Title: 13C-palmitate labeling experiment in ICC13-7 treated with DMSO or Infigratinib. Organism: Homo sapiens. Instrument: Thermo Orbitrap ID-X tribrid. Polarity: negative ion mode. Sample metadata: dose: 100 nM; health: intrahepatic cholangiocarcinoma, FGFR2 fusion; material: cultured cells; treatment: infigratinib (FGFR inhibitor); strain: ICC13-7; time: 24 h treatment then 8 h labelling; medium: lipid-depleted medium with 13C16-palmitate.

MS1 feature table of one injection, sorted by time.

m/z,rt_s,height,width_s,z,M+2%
194.906,1566,1.0e5,14,-,-
100.986,1568,8.5e5,8,-,-
105.000,1568,1.7e5,15,-,-
162.960,1568,9.1e4,8,-,-
144.975,1569,1.8e5,8,-,-
172.958,1569,1.1e5,11,-,-
76.970,1571,6.3e5,11,-,-
175.043,1571,5.7e5,8,1,-
194.906,1571,1.8e5,35,-,-
100.986,1572,8.4e5,8,-,-
175.043,1572,2.5e5,4,-,-
116.929,1572,2.4e5,11,-,-
94.981,1574,1.7e6,11,-,-
175.043,1575,5.8e5,8,1,4
144.975,1575,1.8e5,5,1,-
94.981,1576,1.7e6,14,-,-
116.929,1576,2.3e5,8,-,-
144.975,1576,1.8e5,8,1,-
166.957,1576,1.3e5,14,-,-
122.967,1576,1.1e5,15,-,-
172.958,1577,1.2e5,8,1,-
116.929,1577,1.0e5,5,-,-
100.986,1579,7.9e5,8,-,-
105.000,1579,1.7e5,6,-,-
175.043,1580,5.7e5,5,-,-
116.929,1580,2.3e5,5,-,-
100.986,1582,7.9e5,8,-,-
175.043,1583,2.5e5,14,-,-
100.986,1583,2.4e5,4,-,-
144.975,1583,1.8e5,11,-,-
194.906,1583,1.0e5,11,-,-
116.928,1583,1.0e5,11,-,-
162.960,1585,9.4e4,42,1,-
122.968,1585,9.2e4,8,-,-
100.986,1586,8.6e5,8,1,-
144.975,1586,1.9e5,14,1,-
116.929,1588,2.2e5,8,-,-
122.967,1588,1.2e5,14,-,-
188.939,1588,8.4e4,5,-,-
76.970,1590,6.1e5,8,-,-
90.971,1590,5.1e5,27,-,-
144.975,1590,1.8e5,8,1,-
166.957,1590,1.3e5,19,-,-
175.043,1591,6.0e5,14,1,-
122.968,1591,1.1e5,11,-,-
194.906,1593,1.9e5,16,-,-
156.943,1593,1.6e5,19,1,-
172.958,1593,1.2e5,24,-,-
116.929,1594,2.3e5,8,-,-
94.981,1596,1.7e6,27,-,-
212.075,1596,7.7e5,14,-,-
100.986,1596,8.4e5,14,-,-
144.975,1596,1.8e5,11,-,-
76.970,1598,5.8e5,11,-,-
175.043,1599,6.1e5,14,1,-
100.986,1599,2.3e5,11,-,-
122.967,1599,9.3e4,5,-,-
76.970,1601,6.1e5,11,-,-
100.986,1602,2.3e5,7,-,-
144.975,1602,1.8e5,5,-,-
188.939,1604,1.0e5,15,-,-
100.986,1605,9.1e5,8,-,-
116.929,1605,2.5e5,8,-,-
175.043,1605,2.5e5,5,1,7
144.975,1605,1.9e5,8,-,-
166.957,1605,1.6e5,14,-,-
156.943,1605,1.5e5,16,-,-
94.981,1606,1.6e6,14,1,3
76.970,1606,6.2e5,27,-,-
194.906,1607,1.9e5,14,-,-
144.975,1607,1.7e5,9,-,-
172.958,1607,1.2e5,14,-,-
122.968,1607,9.6e4,8,-,-
175.043,1609,6.1e5,8,1,-
90.971,1609,5.2e5,19,-,-
116.929,1609,2.3e5,11,-,-
116.928,1610,1.0e5,8,-,-
100.986,1612,7.4e5,8,-,-
144.975,1612,1.8e5,8,-,-
175.043,1613,2.5e5,5,1,8
144.975,1613,1.7e5,11,-,-
94.981,1615,1.7e6,14,-,-
100.986,1615,7.7e5,14,-,-
172.958,1615,1.2e5,11,-,-
122.968,1615,9.8e4,11,-,-
116.929,1617,2.3e5,8,-,-
194.906,1618,1.8e5,8,-,-
116.929,1618,1.0e5,5,-,-
94.981,1620,1.7e6,19,-,-
90.971,1620,5.0e5,8,-,-
144.975,1620,1.7e5,8,-,-
162.960,1620,8.6e4,20,-,-
175.043,1621,5.8e5,11,-,-
116.929,1621,2.4e5,16,-,-
194.906,1623,1.8e5,19,-,-
156.943,1623,1.6e5,18,1,-
166.957,1623,1.1e5,24,-,-
175.043,1624,2.6e5,6,-,-
172.958,1624,1.1e5,16,-,-
122.967,1624,1.0e5,9,-,-
94.981,1625,1.6e6,14,-,-
100.986,1625,7.3e5,8,-,-
175.043,1625,6.1e5,8,-,-
122.967,1626,9.4e4,11,-,-
100.986,1629,8.2e5,14,-,-
175.043,1629,5.9e5,5,-,-
90.971,1631,5.2e5,11,-,-
162.960,1631,1.9e5,5,-,-
144.975,1631,1.8e5,16,-,-
188.939,1631,1.1e5,5,-,-
122.968,1631,1.1e5,11,-,-
95.980,1631,8.4e4,49,-,-
175.043,1634,6.1e5,5,-,-
116.929,1636,2.3e5,5,-,-
105.000,1636,1.7e5,27,-,-
175.043,1637,2.6e5,5,1,6
144.975,1637,1.7e5,5,-,-
122.968,1637,8.6e4,5,-,-
100.986,1639,7.3e5,8,-,-
116.929,1639,2.3e5,8,-,-
175.043,1640,6.0e5,5,1,-
100.986,1640,2.3e5,6,-,-
194.906,1640,1.9e5,8,-,-
166.957,1640,1.2e5,8,-,-
122.968,1640,8.7e4,5,-,-
212.075,1642,8.1e5,11,-,-
144.975,1642,1.7e5,8,-,-
96.970,1642,1.2e5,57,-,-
162.960,1642,9.6e4,11,-,-
100.986,1643,7.4e5,8,-,-
175.043,1643,2.5e5,5,-,-
172.958,1643,1.1e5,8,-,-
94.981,1645,1.6e6,14,-,-
116.929,1645,2.3e5,8,-,-
175.043,1645,2.6e5,5,-,-
144.975,1645,1.6e5,5,-,-
194.906,1645,1.0e5,11,-,-
94.981,1647,1.7e6,14,-,-
76.970,1647,6.4e5,8,-,-
90.972,1647,5.2e5,11,-,-
175.043,1648,6.1e5,14,1,3
116.929,1648,2.4e5,11,-,-
156.943,1648,1.8e5,24,1,1
144.975,1648,1.6e5,5,-,-
212.075,1650,8.0e5,38,1,1
233.166,1650,9.8e4,128,-,-
122.968,1650,8.4e4,8,-,-
175.043,1651,2.7e5,5,1,7
76.970,1653,6.2e5,16,-,-
90.971,1653,5.4e5,14,-,-
172.958,1653,1.1e5,11,-,-
100.986,1654,7.1e5,11,-,-
122.967,1654,8.5e4,8,-,-
94.981,1655,1.6e6,11,1,-
194.906,1656,1.9e5,16,-,-
144.975,1656,1.6e5,8,1,-
166.957,1656,1.0e5,19,-,-
122.968,1656,8.8e4,5,-,-
100.986,1658,7.0e5,8,1,-
175.043,1658,6.3e5,5,1,-
116.929,1658,2.3e5,11,-,-
172.958,1658,1.2e5,8,-,-
100.986,1659,2.2e5,8,1,-
116.929,1659,9.6e4,7,-,-
100.986,1661,7.0e5,8,1,-
144.975,1661,1.6e5,10,-,-
144.975,1662,1.7e5,8,-,-
122.967,1662,1.1e5,8,-,-
212.075,1664,8.0e5,16,-,-
100.986,1664,6.9e5,5,-,-
175.043,1664,6.5e5,8,-,-
90.971,1664,5.5e5,11,-,-
156.943,1664,1.5e5,8,-,-
116.929,1664,2.4e5,5,-,-
144.975,1664,1.6e5,8,-,-
172.958,1664,1.1e5,8,-,-
94.981,1666,1.6e6,11,-,-
175.043,1666,6.8e5,5,-,-
90.971,1666,5.4e5,14,-,-
175.043,1667,2.8e5,5,-,-
100.986,1667,2.2e5,5,-,-
116.928,1667,1.0e5,11,-,-
166.957,1667,9.5e4,8,-,-
94.981,1669,1.6e6,11,-,-
116.929,1669,2.4e5,11,-,-
122.967,1669,8.4e4,16,-,-
100.986,1670,7.0e5,8,-,-
175.043,1670,6.4e5,11,-,-
94.981,1672,1.6e6,8,-,-
194.906,1672,1.9e5,19,-,-
144.975,1673,1.6e5,5,-,-
166.957,1673,9.5e4,8,-,-
100.986,1674,6.7e5,6,-,-
175.043,1675,2.8e5,10,-,-
116.929,1675,2.3e5,8,-,-
94.981,1677,1.6e6,11,-,-
194.906,1677,1.8e5,8,1,-
156.943,1677,1.7e5,22,-,-
144.975,1678,1.6e5,16,-,-
172.958,1678,1.2e5,16,-,-
